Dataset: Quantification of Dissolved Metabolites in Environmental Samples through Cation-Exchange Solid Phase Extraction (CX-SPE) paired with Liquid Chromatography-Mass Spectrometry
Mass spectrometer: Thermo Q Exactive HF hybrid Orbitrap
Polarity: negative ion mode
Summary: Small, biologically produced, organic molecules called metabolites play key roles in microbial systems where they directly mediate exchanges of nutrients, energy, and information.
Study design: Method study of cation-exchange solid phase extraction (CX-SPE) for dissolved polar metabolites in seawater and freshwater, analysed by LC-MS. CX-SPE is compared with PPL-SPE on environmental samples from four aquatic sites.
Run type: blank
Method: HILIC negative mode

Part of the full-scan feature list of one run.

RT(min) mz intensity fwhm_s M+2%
8.32 392.997 3.4e4 13 -
8.34 334.857 1.0e5 8 -
8.34 201.113 6.6e4 7 -
8.34 250.948 5.0e4 27 -
8.36 122.035 1.7e5 11 -
8.36 410.837 1.1e5 7 -
8.36 408.839 1.1e5 8 -
8.36 204.089 3.4e4 13 -
8.37 78.966 2.7e5 413 -
8.37 314.849 7.3e4 8 -
8.37 312.852 6.5e4 9 -
8.37 136.877 3.8e4 14 -
8.39 255.736 4.4e4 11 -
8.39 94.004 4.2e4 7 -
8.39 233.155 3.5e4 13 -
8.40 257.734 1.2e5 9 -
8.40 259.732 1.0e5 9 -
8.40 94.992 9.2e4 13 -
8.40 125.899 4.5e4 8 -
8.40 170.101 3.7e4 16 -
8.42 107.037 4.3e4 10 -
8.42 95.984 4.0e4 14 -
8.42 156.066 3.8e4 13 -
8.43 165.894 7.5e4 8 -
8.43 261.730 4.6e4 7 -
8.43 337.331 4.2e4 22 -
8.43 138.875 4.1e4 11 -
8.43 61.037 4.0e4 7 -
8.43 228.932 3.9e4 11 -
8.45 339.905 1.1e5 26 -
8.45 163.896 7.5e4 9 -
8.45 473.283 4.2e4 15 -
8.45 215.781 3.8e4 8 -
8.47 211.912 5.8e4 9 -
8.47 212.236 4.8e4 7 -
8.47 94.931 3.9e4 6 -
8.48 213.784 6.0e4 8 -
8.48 164.035 5.1e4 25 -
8.48 95.028 4.1e4 6 -
8.48 211.786 4.1e4 11 -
